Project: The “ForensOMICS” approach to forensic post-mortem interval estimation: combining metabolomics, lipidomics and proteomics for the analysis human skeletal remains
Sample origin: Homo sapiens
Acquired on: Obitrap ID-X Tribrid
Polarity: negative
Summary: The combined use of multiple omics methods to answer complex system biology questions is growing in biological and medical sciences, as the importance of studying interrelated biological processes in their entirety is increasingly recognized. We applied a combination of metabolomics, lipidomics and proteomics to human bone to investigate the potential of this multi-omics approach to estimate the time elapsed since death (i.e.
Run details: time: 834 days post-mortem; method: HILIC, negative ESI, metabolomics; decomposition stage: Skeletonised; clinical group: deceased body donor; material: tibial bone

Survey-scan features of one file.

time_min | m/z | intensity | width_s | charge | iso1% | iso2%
5.04 | 626.534 | 3.9e4 | 6 | 1 | 62 | -
5.05 | 734.540 | 4.1e4 | 7 | 1 | 56 | -
5.05 | 694.532 | 3.4e4 | 8 | - | - | -
5.06 | 672.414 | 8.4e4 | 5 | - | - | -
5.06 | 1009.687 | 6.1e4 | 5 | 1 | 55 | -
5.06 | 544.456 | 5.1e4 | 5 | 1 | 47 | -
5.07 | 1024.699 | 1.0e5 | 6 | 1 | 46 | -
5.07 | 689.403 | 4.2e4 | 8 | 1 | 49 | -
5.08 | 499.414 | 1.2e5 | 22 | - | - | -
5.08 | 458.420 | 5.7e4 | 8 | 1 | 35 | -
5.08 | 1014.673 | 4.1e4 | 4 | 1 | 61 | -
5.09 | 789.572 | 5.1e4 | 8 | - | - | -
5.09 | 673.418 | 4.1e4 | 5 | - | - | -
5.10 | 524.362 | 8.1e4 | 6 | 1 | 39 | -
5.11 | 545.419 | 1.2e5 | 8 | 1 | 39 | -
5.11 | 579.497 | 5.5e4 | 9 | 1 | 50 | -
5.12 | 863.539 | 6.3e4 | 8 | - | - | -
5.12 | 500.417 | 5.0e4 | 21 | - | - | -
5.13 | 787.474 | 3.6e4 | 10 | - | - | -
5.13 | 705.549 | 1.6e5 | 8 | 1 | 45 | 15
5.13 | 676.477 | 4.2e4 | 7 | - | - | -
5.13 | 667.452 | 4.2e4 | 8 | - | - | -
5.13 | 555.393 | 3.4e4 | 6 | - | - | -
5.14 | 650.461 | 1.5e5 | 6 | 1 | 42 | -
5.14 | 791.569 | 1.4e5 | 8 | 1 | 36 | -
5.14 | 1142.671 | 7.1e4 | 11 | 1 | 73 | -
5.14 | 1151.697 | 5.1e4 | 7 | 1 | 79 | -
5.15 | 780.581 | 2.0e5 | 11 | - | - | -
5.15 | 771.547 | 1.4e5 | 11 | 1 | 19 | -
5.15 | 466.433 | 8.8e4 | 9 | - | - | -
5.15 | 843.548 | 4.7e4 | 12 | 1 | 48 | -
5.15 | 848.568 | 3.4e4 | 8 | - | - | -
5.15 | 1171.986 | 3.4e4 | 7 | - | - | -
5.17 | 1141.668 | 5.1e4 | 7 | - | - | -
5.17 | 851.480 | 3.9e4 | 7 | - | - | -
5.17 | 764.531 | 3.6e4 | 5 | 1 | 65 | -
5.18 | 894.202 | 1.0e5 | 5 | 1 | 74 | 75
5.18 | 822.602 | 8.8e4 | 11 | 1 | 34 | -
5.18 | 867.183 | 7.4e4 | 6 | 1 | 76 | 75
5.18 | 821.550 | 7.4e4 | 8 | - | - | -
5.18 | 877.496 | 7.2e4 | 8 | - | - | -
5.18 | 1198.003 | 6.0e4 | 9 | 1 | 105 | -
5.18 | 640.433 | 5.8e4 | 5 | 1 | 45 | -
5.18 | 890.557 | 5.3e4 | 10 | - | - | -
5.18 | 943.637 | 5.0e4 | 8 | - | - | -
5.18 | 648.493 | 4.1e4 | 9 | - | - | -
5.18 | 819.584 | 3.7e4 | 8 | - | - | -
5.19 | 1125.681 | 1.7e5 | 10 | 1 | 91 | 28
5.19 | 1025.749 | 4.2e4 | 7 | 1 | 103 | -
5.19 | 539.362 | 3.7e4 | 8 | - | - | -
5.20 | 715.490 | 1.1e5 | 6 | 1 | 43 | 38
5.20 | 725.519 | 9.9e4 | 5 | 1 | 45 | -
5.20 | 566.477 | 9.5e4 | 7 | 1 | 40 | -
5.20 | 811.493 | 5.9e4 | 9 | - | - | -
5.21 | 821.597 | 1.5e5 | 11 | - | - | -
5.21 | 889.554 | 9.2e4 | 11 | - | - | -
5.21 | 818.589 | 7.7e4 | 10 | - | - | -
5.21 | 813.491 | 6.7e4 | 11 | - | - | -
5.21 | 878.499 | 3.5e4 | 10 | - | - | -
5.22 | 839.495 | 4.4e4 | 6 | - | - | -
5.22 | 469.320 | 4.0e4 | 5 | - | - | -
5.22 | 1003.712 | 3.8e4 | 7 | - | - | -
5.23 | 1066.710 | 4.6e4 | 7 | 1 | 79 | -
5.24 | 825.584 | 5.1e4 | 4 | 1 | 76 | -
5.24 | 730.826 | 3.6e4 | 13 | - | - | -
5.25 | 1039.690 | 2.0e5 | 7 | 1 | 95 | 65
5.25 | 491.445 | 1.9e5 | 8 | 1 | 36 | -
5.25 | 871.579 | 8.9e4 | 14 | 1 | 60 | -
5.25 | 977.697 | 6.4e4 | 7 | - | - | -
5.25 | 672.522 | 4.2e4 | 7 | 1 | 40 | -
5.26 | 1094.666 | 8.6e4 | 9 | 1 | 109 | -
5.26 | 505.331 | 5.0e4 | 8 | - | - | -
5.27 | 459.325 | 8.7e4 | 7 | 1 | 35 | -
5.27 | 1137.681 | 4.2e4 | 13 | - | - | -
5.28 | 1031.654 | 4.4e4 | 7 | 1 | 77 | -
5.29 | 1067.636 | 1.2e5 | 8 | 1 | 81 | 54
5.29 | 664.477 | 4.7e4 | 8 | - | - | -
5.29 | 855.506 | 4.3e4 | 5 | 1 | 46 | -
5.29 | 1117.710 | 4.1e4 | 10 | 1 | 70 | -
5.29 | 591.424 | 3.7e4 | 7 | - | - | -
5.30 | 1089.660 | 1.6e5 | 8 | 1 | 65 | -
5.30 | 1107.681 | 5.9e4 | 7 | - | - | -
5.30 | 978.699 | 3.8e4 | 7 | - | - | -
5.30 | 648.446 | 3.8e4 | 7 | - | - | -
5.30 | 1159.678 | 3.7e4 | 6 | 1 | 60 | -
5.30 | 1017.679 | 3.6e4 | 6 | - | - | -
5.31 | 1108.686 | 9.1e4 | 7 | 1 | 67 | -
5.31 | 1053.616 | 4.5e4 | 5 | 1 | 62 | 60
5.31 | 1070.637 | 4.0e4 | 6 | - | - | -
5.31 | 1096.666 | 3.8e4 | 7 | - | - | -
5.32 | 1091.694 | 2.0e5 | 8 | 1 | 71 | -
5.32 | 793.558 | 1.3e5 | 8 | - | - | -
5.32 | 787.519 | 7.0e4 | 7 | 1 | 61 | -
5.32 | 917.565 | 6.5e4 | 7 | 1 | 56 | -
5.32 | 820.579 | 4.6e4 | 9 | - | - | -
5.32 | 1145.648 | 3.5e4 | 8 | - | - | -
5.33 | 453.429 | 5.2e4 | 7 | 1 | 37 | -
5.33 | 606.322 | 3.4e4 | 12 | - | - | -
5.34 | 578.867 | 4.6e4 | 96 | - | - | -
5.34 | 873.666 | 3.5e4 | 7 | - | - | -
5.34 | 785.596 | 3.5e4 | 3 | - | - | -
5.36 | 621.435 | 8.3e4 | 9 | 1 | 46 | -
5.36 | 623.449 | 5.0e4 | 5 | 1 | 42 | -
5.36 | 503.445 | 4.5e4 | 6 | - | - | -
5.37 | 877.554 | 6.0e4 | 8 | 1 | 58 | -
5.37 | 801.490 | 4.4e4 | 8 | - | - | -
5.38 | 719.565 | 1.9e5 | 6 | 1 | 50 | 25
5.38 | 549.450 | 1.5e5 | 6 | 1 | 38 | -
5.38 | 467.445 | 7.6e4 | 7 | - | - | -
5.38 | 656.882 | 6.6e4 | 6 | - | - | -
5.38 | 510.879 | 6.6e4 | 62 | - | - | -
5.38 | 809.514 | 6.1e4 | 9 | 1 | 59 | -
5.38 | 865.496 | 4.6e4 | 6 | - | - | -
5.39 | 785.563 | 2.0e5 | 9 | 1 | 19 | -
5.40 | 746.584 | 1.9e5 | 9 | - | - | -
5.40 | 908.571 | 1.4e5 | 9 | - | - | -
5.40 | 1085.914 | 1.1e5 | 5 | 1 | 66 | 22
5.40 | 825.508 | 8.4e4 | 7 | - | - | -
5.40 | 646.478 | 7.9e4 | 7 | - | - | -
5.40 | 1111.930 | 6.8e4 | 6 | 1 | 75 | -
5.40 | 1189.751 | 4.5e4 | 6 | 1 | 61 | -
5.40 | 1013.747 | 4.4e4 | 4 | 1 | 77 | -
5.40 | 883.557 | 4.3e4 | 6 | - | - | -
5.40 | 931.637 | 4.2e4 | 7 | - | - | -
5.40 | 927.561 | 3.8e4 | 9 | - | - | -
5.41 | 957.653 | 5.3e4 | 8 | 1 | 66 | -
5.41 | 1040.767 | 4.6e4 | 10 | - | - | -
5.41 | 1059.898 | 3.5e4 | 5 | 1 | 106 | -
5.41 | 752.528 | 3.4e4 | 8 | - | - | -
5.42 | 903.570 | 1.1e5 | 9 | 1 | 54 | -
5.42 | 891.511 | 7.3e4 | 9 | 1 | 72 | 33
5.42 | 736.534 | 4.7e4 | 7 | - | - | -
5.42 | 797.917 | 4.5e4 | 4 | - | - | -
5.43 | 885.594 | 1.1e5 | 15 | 1 | 51 | -
5.43 | 747.586 | 4.7e4 | 8 | - | - | -
5.44 | 861.580 | 2.0e5 | 9 | 1 | 20 | -
5.44 | 909.571 | 7.1e4 | 11 | 1 | 50 | -
5.44 | 813.534 | 6.8e4 | 6 | 1 | 42 | -
5.44 | 1039.763 | 6.7e4 | 8 | - | - | -
5.44 | 827.507 | 6.6e4 | 10 | 1 | 60 | -
5.44 | 1191.765 | 6.1e4 | 7 | 1 | 101 | -
5.44 | 857.564 | 5.0e4 | 9 | - | - | -
5.44 | 1151.696 | 5.0e4 | 6 | 1 | 66 | -
5.44 | 826.511 | 4.3e4 | 9 | - | - | -
5.44 | 640.460 | 4.2e4 | 11 | - | - | -
5.44 | 926.665 | 3.7e4 | 6 | 1 | 61 | -
5.44 | 821.515 | 3.6e4 | 6 | - | - | -
5.45 | 612.437 | 1.8e5 | 12 | - | - | -
5.45 | 740.538 | 4.4e4 | 6 | - | - | -
5.46 | 690.454 | 6.7e4 | 9 | - | - | -
5.47 | 729.505 | 8.0e4 | 7 | - | - | -
5.48 | 561.453 | 1.7e5 | 6 | 1 | 43 | -
5.48 | 1129.668 | 1.1e5 | 7 | 1 | 81 | 64
5.48 | 1139.696 | 1.0e5 | 7 | 1 | 86 | 30
5.48 | 531.440 | 9.4e4 | 6 | 1 | 46 | -
5.48 | 613.441 | 7.3e4 | 13 | - | - | -
5.48 | 614.435 | 6.9e4 | 8 | 1 | 31 | -
5.48 | 577.445 | 4.4e4 | 5 | - | - | -
5.49 | 680.472 | 1.7e5 | 6 | 1 | 43 | -
5.49 | 751.556 | 1.0e5 | 6 | 1 | 47 | -
5.49 | 639.456 | 1.0e5 | 12 | - | - | -
5.49 | 741.528 | 4.8e4 | 6 | 1 | 45 | 35
5.49 | 670.443 | 4.1e4 | 5 | - | - | -
5.50 | 500.261 | 3.6e4 | 8 | - | - | -
5.51 | 446.374 | 6.1e4 | 7 | 1 | 30 | -
5.52 | 553.481 | 6.6e4 | 4 | - | - | -
5.53 | 658.506 | 1.2e5 | 6 | - | - | -
5.53 | 659.509 | 8.4e4 | 5 | 1 | 26 | -
5.53 | 614.497 | 3.9e4 | 7 | 1 | 52 | -
5.55 | 735.539 | 4.6e4 | 7 | - | - | -
5.56 | 931.580 | 1.0e5 | 10 | 1 | 69 | -
5.56 | 579.497 | 6.9e4 | 11 | 1 | 54 | -
5.56 | 974.664 | 5.2e4 | 8 | 1 | 58 | -
5.56 | 841.576 | 5.1e4 | 6 | 1 | 46 | -
5.56 | 768.525 | 3.8e4 | 11 | - | - | -
5.57 | 807.574 | 1.8e5 | 10 | - | - | -
5.57 | 1107.684 | 7.9e4 | 7 | 1 | 79 | 62
5.57 | 834.594 | 5.5e4 | 10 | - | - | -
5.58 | 728.446 | 4.1e4 | 10 | 1 | 44 | -
5.58 | 856.613 | 3.6e4 | 8 | 1 | 54 | -
5.59 | 1103.691 | 5.2e4 | 8 | - | - | -
5.61 | 1105.710 | 7.1e4 | 6 | 1 | 71 | -
5.61 | 1081.666 | 6.8e4 | 10 | 1 | 61 | -
5.62 | 1095.678 | 1.4e5 | 7 | 1 | 61 | 47
5.62 | 1093.669 | 9.6e4 | 8 | 1 | 92 | -
5.62 | 605.440 | 8.0e4 | 8 | 1 | 33 | -
5.62 | 1067.632 | 7.0e4 | 7 | - | - | -
5.63 | 1091.682 | 6.6e4 | 8 | 1 | 68 | -
5.63 | 778.544 | 4.7e4 | 6 | 1 | 57 | -
5.63 | 1104.695 | 4.5e4 | 8 | - | - | -
5.63 | 1069.632 | 3.7e4 | 7 | - | - | -
5.64 | 853.510 | 1.4e5 | 6 | 1 | 65 | 24
5.64 | 730.328 | 5.9e4 | 45 | - | - | -
5.64 | 543.436 | 5.1e4 | 7 | 1 | 39 | -
5.65 | 553.492 | 1.6e5 | 6 | 1 | 35 | -
5.65 | 807.521 | 1.4e5 | 6 | 1 | 54 | 11
5.65 | 667.470 | 1.2e5 | 7 | 1 | 49 | -
5.65 | 526.446 | 1.1e5 | 6 | 1 | 37 | -
5.65 | 570.483 | 1.0e5 | 6 | 1 | 49 | -
5.65 | 405.326 | 7.8e4 | 6 | 1 | 29 | -
